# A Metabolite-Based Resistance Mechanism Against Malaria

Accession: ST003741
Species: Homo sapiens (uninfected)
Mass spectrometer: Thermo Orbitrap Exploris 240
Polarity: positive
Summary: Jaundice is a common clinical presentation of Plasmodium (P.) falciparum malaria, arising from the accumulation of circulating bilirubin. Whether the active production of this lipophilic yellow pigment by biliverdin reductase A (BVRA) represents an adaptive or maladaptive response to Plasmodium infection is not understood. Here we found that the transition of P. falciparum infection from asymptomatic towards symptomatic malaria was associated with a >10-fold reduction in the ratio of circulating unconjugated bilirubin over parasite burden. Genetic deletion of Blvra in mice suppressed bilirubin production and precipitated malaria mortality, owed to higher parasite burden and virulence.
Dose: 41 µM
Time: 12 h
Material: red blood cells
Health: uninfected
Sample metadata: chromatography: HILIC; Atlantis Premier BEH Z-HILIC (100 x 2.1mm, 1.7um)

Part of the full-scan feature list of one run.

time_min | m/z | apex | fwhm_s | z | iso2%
14.08 | 838.1039 | 6.6e4 | 6 | - | -
14.08 | 844.8868 | 6.4e4 | 14 | - | -
14.09 | 757.7017 | 6.6e4 | 12 | - | -
14.12 | 797.6850 | 7.6e4 | 8 | - | -
14.14 | 608.0879 | 1.9e5 | 8 | - | -
14.14 | 896.2918 | 8.7e4 | 16 | - | -
14.15 | 721.1444 | 1.3e5 | 19 | - | -
14.15 | 837.2760 | 8.6e4 | 6 | - | -
14.15 | 896.7622 | 8.0e4 | 10 | - | -
14.15 | 800.4195 | 6.5e4 | 13 | - | -
14.17 | 896.4090 | 1.6e5 | 5 | - | -
14.17 | 896.7033 | 1.3e5 | 17 | - | -
14.17 | 802.2079 | 1.3e5 | 9 | - | -
14.17 | 894.2889 | 8.8e4 | 14 | - | -
14.17 | 889.1155 | 8.2e4 | 6 | - | -
14.17 | 891.5842 | 7.9e4 | 10 | - | -
14.17 | 291.1295 | 7.7e4 | 6 | - | -
14.17 | 842.0002 | 7.3e4 | 18 | - | -
14.17 | 894.4667 | 7.1e4 | 14 | - | -
14.19 | 319.1607 | 4.1e5 | 6 | 1 | -
14.19 | 846.6093 | 1.4e5 | 6 | - | -
14.19 | 837.9406 | 1.2e5 | 7 | - | -
14.19 | 798.4744 | 1.0e5 | 14 | - | -
14.19 | 891.3533 | 9.4e4 | 13 | - | -
14.19 | 800.2078 | 8.7e4 | 17 | - | -
14.19 | 688.5021 | 8.4e4 | 9 | - | -
14.19 | 887.2909 | 7.9e4 | 13 | - | -
14.19 | 800.1032 | 7.5e4 | 18 | - | -
14.19 | 850.1676 | 6.4e4 | 16 | - | -
14.19 | 723.3832 | 6.4e4 | 6 | - | -
14.20 | 799.6329 | 1.5e5 | 17 | - | -
14.20 | 796.4217 | 1.2e5 | 7 | - | -
14.20 | 888.0565 | 1.2e5 | 16 | - | -
14.20 | 885.5206 | 1.1e5 | 18 | - | -
14.20 | 798.5267 | 1.0e5 | 30 | - | -
14.20 | 892.7616 | 9.2e4 | 22 | - | -
14.20 | 794.2617 | 9.0e4 | 26 | - | -
14.20 | 462.1937 | 8.2e4 | 5 | - | -
14.22 | 842.1657 | 1.4e5 | 7 | - | -
14.22 | 799.9456 | 1.2e5 | 18 | - | -
14.22 | 896.4686 | 1.2e5 | 13 | - | -
14.22 | 840.7215 | 1.1e5 | 8 | - | -
14.22 | 887.5856 | 8.9e4 | 14 | - | -
14.22 | 837.6644 | 8.4e4 | 11 | - | -
14.22 | 850.0539 | 8.0e4 | 14 | - | -
14.22 | 850.1117 | 6.5e4 | 24 | - | -
14.23 | 199.1802 | 1.5e5 | 359 | - | -
14.23 | 797.5262 | 1.2e5 | 7 | - | -
14.23 | 844.4407 | 1.1e5 | 8 | 3 | -
14.23 | 893.9948 | 8.9e4 | 15 | - | -
14.23 | 896.2308 | 7.2e4 | 7 | - | -
14.25 | 757.0002 | 1.7e5 | 15 | - | -
14.25 | 802.4728 | 8.0e4 | 12 | - | -
14.25 | 838.4400 | 6.3e4 | 11 | - | -
14.26 | 893.1161 | 1.5e5 | 10 | - | -
14.26 | 842.8328 | 1.3e5 | 20 | - | -
14.26 | 838.2192 | 1.2e5 | 18 | 1 | -
14.26 | 794.8404 | 1.1e5 | 17 | - | -
14.26 | 888.3498 | 1.1e5 | 13 | - | -
14.26 | 838.6091 | 9.2e4 | 18 | - | -
14.26 | 802.1542 | 8.8e4 | 12 | - | -
14.26 | 156.1492 | 6.5e4 | 42 | - | -
14.28 | 802.3149 | 9.6e4 | 8 | - | -
14.28 | 723.3353 | 7.3e4 | 6 | - | -
14.28 | 896.8778 | 6.8e4 | 6 | - | -
14.28 | 894.5254 | 6.6e4 | 14 | - | -
14.29 | 850.2801 | 1.2e5 | 18 | - | -
14.29 | 891.4100 | 7.5e4 | 10 | - | -
14.29 | 887.8176 | 7.3e4 | 8 | - | -
14.31 | 759.4516 | 3.0e5 | 14 | - | -
14.31 | 721.4782 | 1.6e5 | 6 | - | -
14.31 | 838.0516 | 1.4e5 | 18 | 2 | -
14.31 | 844.6081 | 1.3e5 | 12 | - | -
14.31 | 721.0964 | 1.3e5 | 6 | - | -
14.31 | 797.9993 | 1.3e5 | 3 | - | -
14.31 | 838.1648 | 1.0e5 | 8 | - | -
14.31 | 759.7006 | 9.8e4 | 9 | - | -
14.31 | 837.2188 | 8.9e4 | 35 | - | -
14.31 | 839.3889 | 8.7e4 | 9 | - | -
14.31 | 857.8699 | 6.9e4 | 11 | - | -
14.32 | 757.6518 | 1.3e5 | 13 | - | -
14.32 | 848.1076 | 9.1e4 | 13 | - | -
14.32 | 800.3139 | 8.6e4 | 6 | - | -
14.32 | 844.8296 | 7.4e4 | 7 | - | -
14.34 | 798.9995 | 1.3e5 | 6 | - | -
14.34 | 850.3909 | 1.2e5 | 19 | - | -
14.34 | 840.7748 | 1.2e5 | 7 | - | -
14.34 | 892.8213 | 1.2e5 | 13 | - | -
14.34 | 892.2931 | 1.2e5 | 20 | - | -
14.34 | 837.8850 | 9.9e4 | 8 | - | -
14.34 | 885.7421 | 8.8e4 | 10 | - | -
14.34 | 850.4467 | 8.8e4 | 20 | - | -
14.34 | 688.6387 | 6.5e4 | 9 | - | -
14.35 | 796.3152 | 2.8e5 | 6 | - | -
14.35 | 844.7749 | 1.3e5 | 8 | - | -
14.35 | 798.4208 | 1.3e5 | 7 | - | -
14.35 | 842.9447 | 1.1e5 | 18 | - | -
14.35 | 794.2094 | 1.1e5 | 6 | - | -
14.35 | 804.4177 | 6.6e4 | 6 | - | -
14.35 | 845.6060 | 6.5e4 | 7 | - | -
14.37 | 844.4957 | 2.7e5 | 5 | - | -
14.37 | 759.5518 | 2.7e5 | 6 | - | -
14.37 | 892.9400 | 2.1e5 | 4 | - | -
14.37 | 893.5285 | 1.8e5 | 10 | - | -
14.37 | 805.5821 | 1.6e5 | 6 | - | -
14.37 | 841.8878 | 1.1e5 | 12 | - | -
14.37 | 723.1921 | 1.1e5 | 6 | - | -
14.37 | 891.3550 | 1.1e5 | 8 | - | -
14.37 | 800.2630 | 9.3e4 | 14 | - | -
14.37 | 801.3121 | 8.5e4 | 9 | - | -
14.39 | 893.1750 | 3.0e5 | 4 | - | -
14.39 | 796.3685 | 2.0e5 | 8 | - | -
14.39 | 839.5547 | 1.1e5 | 16 | - | -
14.39 | 261.0366 | 1.0e5 | 17 | - | -
14.39 | 799.8398 | 9.9e4 | 17 | - | -
14.39 | 839.1640 | 7.5e4 | 15 | - | -
14.40 | 838.7205 | 1.8e5 | 21 | - | -
14.40 | 846.8865 | 1.4e5 | 7 | - | -
14.40 | 841.9987 | 1.0e5 | 11 | - | -
14.40 | 882.6339 | 9.3e4 | 6 | - | -
14.40 | 887.7007 | 7.4e4 | 9 | - | -
14.42 | 888.1143 | 1.4e5 | 26 | - | -
14.42 | 843.2186 | 1.3e5 | 9 | - | -
14.42 | 846.9976 | 1.3e5 | 18 | - | -
14.42 | 462.1937 | 8.5e4 | 5 | - | -
14.43 | 891.5859 | 1.1e5 | 22 | - | -
14.43 | 893.7610 | 7.8e4 | 21 | - | -
14.45 | 885.6323 | 1.0e5 | 9 | - | -
14.45 | 847.0521 | 1.0e5 | 13 | - | -
14.45 | 802.2085 | 9.8e4 | 7 | - | -
14.45 | 839.7760 | 9.7e4 | 17 | - | -
14.46 | 234.1445 | 9.2e4 | 6 | - | -
14.46 | 840.0535 | 8.5e4 | 6 | - | -
14.48 | 721.1438 | 1.9e5 | 12 | - | -
14.48 | 805.6880 | 1.4e5 | 8 | - | -
14.48 | 800.0501 | 1.3e5 | 29 | - | -
14.48 | 758.5016 | 1.2e5 | 6 | - | -
14.48 | 889.4678 | 1.1e5 | 14 | - | -
14.48 | 795.4208 | 9.6e4 | 5 | - | -
14.48 | 887.4674 | 8.3e4 | 12 | 1 | -
14.48 | 892.4114 | 7.6e4 | 28 | - | -
14.49 | 757.5518 | 2.7e5 | 6 | - | -
14.49 | 843.3869 | 2.2e5 | 6 | - | -
14.49 | 885.5773 | 1.8e5 | 11 | - | -
14.49 | 846.6077 | 1.7e5 | 11 | 2 | -
14.49 | 840.1654 | 1.7e5 | 14 | - | -
14.49 | 894.2896 | 1.3e5 | 7 | - | -
14.49 | 805.5296 | 1.2e5 | 7 | - | -
14.49 | 723.4309 | 1.2e5 | 14 | - | -
14.49 | 888.2925 | 1.2e5 | 8 | - | -
14.49 | 756.4997 | 1.2e5 | 15 | - | -
14.49 | 840.8887 | 1.0e5 | 25 | - | -
14.49 | 839.2799 | 9.9e4 | 4 | 3 | -
14.49 | 850.5579 | 9.6e4 | 6 | - | -
14.49 | 837.6085 | 9.5e4 | 6 | - | -
14.49 | 799.8926 | 8.7e4 | 8 | - | -
14.49 | 802.0505 | 8.4e4 | 6 | - | -
14.49 | 798.5789 | 8.2e4 | 12 | - | -
14.49 | 203.2226 | 6.7e4 | 15 | - | -
14.49 | 848.1071 | 6.5e4 | 6 | - | -
14.51 | 838.9981 | 1.9e5 | 11 | 2 | -
14.51 | 850.3369 | 1.5e5 | 3 | - | -
14.51 | 799.0002 | 1.4e5 | 7 | - | -
14.51 | 802.5258 | 1.3e5 | 13 | - | -
14.51 | 802.3130 | 1.2e5 | 15 | - | -
14.51 | 839.8859 | 1.0e5 | 8 | - | -
14.51 | 886.9374 | 9.1e4 | 9 | - | -
14.51 | 838.2749 | 9.0e4 | 20 | - | -
14.51 | 805.4746 | 8.8e4 | 9 | - | -
14.51 | 887.5844 | 7.7e4 | 6 | - | -
14.51 | 836.4407 | 6.9e4 | 8 | - | -
14.52 | 794.6306 | 1.5e5 | 6 | - | -
14.52 | 723.2875 | 1.5e5 | 24 | - | -
14.52 | 798.0531 | 1.4e5 | 25 | - | -
14.52 | 799.9987 | 1.3e5 | 14 | - | -
14.52 | 842.8878 | 1.3e5 | 20 | - | -
14.52 | 886.2918 | 1.1e5 | 8 | - | -
14.52 | 800.1554 | 1.0e5 | 36 | - | -
14.52 | 887.3503 | 9.9e4 | 21 | - | -
14.52 | 805.4222 | 8.7e4 | 17 | - | -
14.52 | 758.6000 | 7.6e4 | 6 | - | -
14.52 | 888.5282 | 7.1e4 | 7 | - | -
14.52 | 793.8396 | 6.7e4 | 11 | - | -
14.54 | 891.7036 | 1.1e5 | 19 | - | -
14.54 | 889.5856 | 1.1e5 | 18 | - | -
14.54 | 893.6458 | 9.7e4 | 21 | - | -
14.54 | 756.4491 | 8.0e4 | 7 | - | -
14.54 | 839.8339 | 6.9e4 | 8 | - | -
14.55 | 843.8343 | 3.0e5 | 7 | - | -
14.55 | 844.7200 | 2.0e5 | 8 | - | -
14.55 | 842.0548 | 1.6e5 | 14 | - | -
14.55 | 888.0573 | 1.6e5 | 9 | - | -
14.55 | 805.7401 | 1.5e5 | 17 | - | -
14.55 | 839.3862 | 1.4e5 | 5 | - | -
14.55 | 755.1491 | 1.2e5 | 7 | - | -
14.55 | 795.5774 | 1.1e5 | 6 | - | -
14.55 | 846.5508 | 1.1e5 | 9 | - | -
14.55 | 799.7910 | 1.1e5 | 6 | - | -
14.55 | 882.5206 | 9.6e4 | 9 | - | -
14.55 | 888.8798 | 6.7e4 | 8 | - | -
14.57 | 842.7218 | 2.3e5 | 8 | - | -
14.57 | 888.3518 | 1.5e5 | 15 | - | -
14.57 | 800.4196 | 1.3e5 | 11 | 1 | -
14.57 | 798.4209 | 1.3e5 | 11 | - | -
14.57 | 887.4076 | 1.1e5 | 21 | - | -
14.57 | 837.1632 | 8.6e4 | 12 | - | -
14.57 | 837.4412 | 8.6e4 | 5 | - | -
14.57 | 756.3997 | 7.8e4 | 7 | - | -
14.57 | 848.8839 | 7.4e4 | 8 | - | -
14.57 | 882.5764 | 6.4e4 | 14 | - | -
14.58 | 757.5014 | 4.7e5 | 13 | - | -
14.58 | 894.3500 | 1.6e5 | 4 | - | -
14.58 | 756.3500 | 1.6e5 | 9 | - | -
14.58 | 802.3665 | 1.1e5 | 18 | - | -
14.58 | 797.6329 | 9.8e4 | 8 | - | -
14.58 | 804.5236 | 8.4e4 | 7 | - | -
14.60 | 893.5881 | 1.3e5 | 17 | - | -
14.60 | 796.0512 | 1.3e5 | 11 | - | -
14.60 | 896.8193 | 1.2e5 | 18 | - | -
14.60 | 887.9388 | 1.0e5 | 7 | - | -
14.60 | 838.1642 | 9.9e4 | 12 | - | -
14.60 | 799.7370 | 9.7e4 | 13 | - | -
14.60 | 760.0466 | 8.9e4 | 12 | - | -
14.62 | 721.0965 | 1.8e5 | 22 | - | -
14.62 | 805.5834 | 1.1e5 | 10 | - | -
14.62 | 800.2077 | 1.0e5 | 14 | - | -
14.62 | 842.9993 | 9.3e4 | 12 | - | -
14.62 | 885.5208 | 8.1e4 | 15 | - | -
14.62 | 794.1576 | 7.3e4 | 5 | - | -
14.62 | 885.7979 | 6.4e4 | 13 | - | -
14.63 | 758.4007 | 1.1e5 | 9 | - | -
14.63 | 794.8939 | 1.1e5 | 17 | - | -
14.63 | 843.0523 | 8.9e4 | 6 | - | -
14.63 | 840.8317 | 8.7e4 | 13 | - | -
14.63 | 849.2775 | 6.6e4 | 6 | - | -
14.65 | 375.3211 | 1.5e5 | 82 | - | -
14.65 | 844.9975 | 7.3e4 | 8 | - | -
14.65 | 802.1560 | 7.3e4 | 6 | - | -
14.66 | 896.2897 | 1.3e5 | 9 | - | -
14.68 | 843.8340 | 3.1e5 | 4 | - | -
14.68 | 840.4982 | 2.6e5 | 9 | - | -
14.68 | 840.6662 | 2.2e5 | 12 | - | -
14.68 | 844.5514 | 2.0e5 | 12 | - | -
14.68 | 893.8188 | 1.4e5 | 8 | - | -
14.68 | 723.1920 | 1.4e5 | 22 | - | -
14.68 | 896.7032 | 1.0e5 | 15 | - | -
14.68 | 887.4676 | 9.7e4 | 11 | - | -
14.68 | 837.0541 | 7.6e4 | 6 | - | -
14.68 | 802.5756 | 7.6e4 | 6 | - | -
14.68 | 794.1037 | 7.3e4 | 10 | - | -
14.68 | 882.3522 | 6.9e4 | 4 | - | -
14.69 | 840.2765 | 2.2e5 | 17 | - | -
14.69 | 800.4707 | 1.4e5 | 5 | - | -
14.69 | 842.2217 | 1.2e5 | 11 | - | -
14.69 | 836.2762 | 9.0e4 | 10 | - | -
14.69 | 892.6451 | 8.9e4 | 11 | - | -
14.71 | 759.6024 | 2.2e5 | 10 | - | -
14.71 | 885.7426 | 1.5e5 | 16 | - | -
14.71 | 723.2404 | 1.4e5 | 7 | - | -
14.71 | 850.4483 | 1.2e5 | 10 | - | -
14.71 | 759.7018 | 1.2e5 | 19 | - | -
14.71 | 840.0547 | 1.0e5 | 6 | - | -
14.71 | 896.3487 | 9.0e4 | 23 | - | -
14.71 | 889.4107 | 8.0e4 | 11 | - | -
14.71 | 794.3661 | 8.0e4 | 18 | - | -
14.71 | 245.2332 | 7.6e4 | 31 | - | -
14.72 | 799.3696 | 4.4e5 | 16 | 1 | -
14.72 | 838.7763 | 2.2e5 | 11 | - | -
14.72 | 796.2104 | 1.9e5 | 11 | - | -
14.72 | 892.1164 | 1.6e5 | 10 | - | -
14.72 | 850.3363 | 1.4e5 | 30 | - | -
14.72 | 796.5794 | 1.1e5 | 12 | - | -
14.72 | 844.9407 | 1.0e5 | 20 | - | -
14.72 | 799.8401 | 1.0e5 | 13 | - | -
14.72 | 889.5266 | 1.0e5 | 16 | - | -
14.72 | 795.3149 | 8.9e4 | 7 | - | -
14.72 | 793.9457 | 8.9e4 | 6 | - | -
14.72 | 894.5248 | 8.5e4 | 8 | - | -
14.72 | 836.3857 | 6.5e4 | 8 | - | -
14.74 | 840.5544 | 2.9e5 | 12 | - | -
14.74 | 888.8799 | 1.4e5 | 6 | - | -
14.74 | 757.7513 | 1.2e5 | 16 | - | -
14.74 | 890.0578 | 1.1e5 | 33 | - | -
14.74 | 887.9378 | 1.1e5 | 7 | - | -
14.74 | 755.0494 | 1.0e5 | 13 | - | -
14.74 | 802.1529 | 9.6e4 | 9 | - | -
14.74 | 755.2004 | 9.4e4 | 8 | - | -
14.74 | 846.4945 | 8.4e4 | 8 | - | -
14.74 | 890.1738 | 8.1e4 | 16 | - | -
14.74 | 887.8769 | 7.6e4 | 6 | - | -
14.75 | 846.7200 | 1.8e5 | 9 | - | -
14.75 | 890.1167 | 1.7e5 | 6 | - | -
14.75 | 795.9993 | 1.4e5 | 11 | - | -
14.75 | 797.8954 | 1.3e5 | 30 | - | -
14.75 | 838.3855 | 1.3e5 | 11 | - | -
14.75 | 838.2737 | 1.3e5 | 16 | - | -
14.75 | 891.5847 | 1.3e5 | 8 | - | -
14.75 | 843.1648 | 1.3e5 | 18 | - | -
14.75 | 794.2081 | 1.3e5 | 7 | - | -
14.75 | 850.3907 | 1.3e5 | 6 | - | -
14.75 | 892.7047 | 1.2e5 | 6 | - | -
14.75 | 891.7047 | 9.7e4 | 10 | - | -
14.75 | 889.0571 | 9.6e4 | 29 | - | -
14.75 | 798.9463 | 9.0e4 | 10 | - | -
14.75 | 779.8821 | 8.9e4 | 11 | - | -
14.75 | 797.7373 | 7.8e4 | 23 | - | -
14.75 | 846.5519 | 7.5e4 | 12 | - | -
14.77 | 194.1172 | 2.6e5 | 25 | - | -
14.77 | 892.2922 | 2.3e5 | 5 | - | -
14.77 | 840.6105 | 1.6e5 | 6 | - | -
14.77 | 798.4215 | 1.5e5 | 8 | - | -
14.77 | 795.1034 | 1.1e5 | 8 | - | -
14.77 | 892.4712 | 9.9e4 | 22 | - | -
14.77 | 453.0836 | 8.0e4 | 5 | - | -
14.78 | 427.0945 | 6.3e5 | 6 | 1 | -
14.78 | 431.1016 | 4.8e5 | 6 | - | -
14.78 | 794.7881 | 1.8e5 | 13 | - | -
14.78 | 802.4194 | 1.3e5 | 7 | - | -
14.78 | 843.1099 | 1.3e5 | 3 | - | -
14.78 | 449.0763 | 1.2e5 | 6 | - | -
14.78 | 840.8327 | 1.0e5 | 19 | - | -
14.78 | 887.6418 | 1.0e5 | 6 | - | -
14.78 | 887.2890 | 9.8e4 | 12 | - | -
14.80 | 797.5278 | 3.3e5 | 6 | - | -
14.80 | 846.6631 | 1.6e5 | 20 | - | -
14.80 | 842.9996 | 1.1e5 | 12 | - | -
14.80 | 896.7603 | 1.1e5 | 26 | - | -
14.80 | 890.2937 | 1.0e5 | 25 | - | -
14.80 | 802.2086 | 9.7e4 | 8 | - | -
14.82 | 850.4478 | 1.2e5 | 6 | - | -
14.82 | 843.0538 | 1.0e5 | 5 | - | -
14.82 | 846.0531 | 9.5e4 | 10 | - | -
14.82 | 755.1476 | 9.4e4 | 7 | - | -
14.83 | 796.4736 | 1.6e5 | 6 | - | -
14.83 | 843.2194 | 1.3e5 | 14 | - | -
14.83 | 892.3505 | 1.2e5 | 14 | - | -
14.83 | 797.9469 | 1.2e5 | 16 | - | -
14.83 | 839.7778 | 1.1e5 | 12 | - | -
14.83 | 754.9490 | 1.1e5 | 7 | - | -
14.85 | 837.9964 | 2.2e5 | 11 | - | -
14.85 | 885.5759 | 1.4e5 | 7 | - | -
14.85 | 793.3128 | 9.8e4 | 8 | - | -
14.86 | 794.5787 | 1.5e5 | 9 | - | -
14.86 | 756.9499 | 9.6e4 | 6 | - | -
14.86 | 886.2315 | 7.3e4 | 15 | - | -
14.88 | 891.7639 | 1.4e5 | 52 | - | -
14.88 | 885.6309 | 9.5e4 | 12 | - | -
14.88 | 714.6419 | 9.4e4 | 15 | - | -
14.88 | 837.0518 | 8.9e4 | 15 | - | -
14.88 | 756.6510 | 8.9e4 | 6 | - | -
14.88 | 858.3936 | 8.8e4 | 10 | - | -
14.88 | 886.3485 | 7.0e4 | 6 | - | -
14.89 | 891.3534 | 1.3e5 | 18 | - | -
14.89 | 802.4708 | 1.1e5 | 15 | - | -
14.89 | 799.7898 | 9.3e4 | 6 | - | -
14.91 | 839.7214 | 1.7e5 | 20 | - | -
14.91 | 800.5260 | 1.3e5 | 10 | - | -
14.91 | 839.6647 | 1.2e5 | 6 | - | -
14.91 | 800.3135 | 1.2e5 | 15 | - | -
14.91 | 755.2997 | 9.9e4 | 7 | - | -
14.91 | 839.2249 | 9.7e4 | 17 | - | -
14.91 | 802.6301 | 9.4e4 | 7 | - | -
14.91 | 890.2342 | 8.5e4 | 9 | - | -
14.91 | 424.1014 | 6.5e4 | 6 | - | -
14.92 | 721.1918 | 2.6e5 | 18 | - | -
14.92 | 889.5860 | 1.8e5 | 12 | - | -
14.92 | 723.3833 | 1.6e5 | 19 | - | -
14.92 | 892.4115 | 1.5e5 | 14 | - | -
14.92 | 888.9394 | 1.5e5 | 12 | - | -
14.92 | 723.4306 | 1.2e5 | 7 | - | -
14.92 | 794.1037 | 1.1e5 | 13 | - | -
14.92 | 839.4429 | 1.1e5 | 12 | 2 | -
14.92 | 887.4078 | 1.0e5 | 8 | - | -
14.92 | 887.8811 | 9.3e4 | 8 | - | -
14.92 | 846.4420 | 9.1e4 | 10 | - | -
14.92 | 203.2227 | 7.9e4 | 26 | - | -
14.94 | 797.8427 | 2.0e5 | 14 | - | -
14.94 | 779.3348 | 1.5e5 | 6 | - | -
14.94 | 841.8891 | 1.4e5 | 33 | - | -
14.94 | 887.1735 | 1.4e5 | 13 | - | -
14.94 | 844.1093 | 1.3e5 | 10 | - | -
14.94 | 759.8021 | 1.3e5 | 9 | - | -
14.94 | 857.7689 | 1.3e5 | 21 | - | -
14.94 | 858.2819 | 1.2e5 | 10 | - | -
14.94 | 887.9390 | 1.2e5 | 10 | - | -
14.94 | 840.1098 | 1.1e5 | 6 | - | -
14.94 | 882.5199 | 6.6e4 | 5 | - | -
14.95 | 885.7431 | 2.1e5 | 6 | - | -
14.95 | 894.2891 | 1.9e5 | 7 | - | -
14.95 | 896.4680 | 1.2e5 | 44 | - | -
14.95 | 892.7618 | 1.1e5 | 13 | - | -
14.95 | 688.3646 | 1.1e5 | 6 | - | -
14.95 | 886.4064 | 1.1e5 | 8 | - | -
14.95 | 760.1982 | 1.0e5 | 6 | - | -
14.95 | 889.4678 | 9.9e4 | 5 | - | -
14.95 | 847.1624 | 9.8e4 | 21 | - | -
14.95 | 756.4004 | 8.6e4 | 9 | - | -
14.97 | 723.2873 | 1.8e5 | 6 | - | -
14.97 | 802.3671 | 1.0e5 | 14 | - | -
14.99 | 893.4707 | 1.8e5 | 36 | - | -
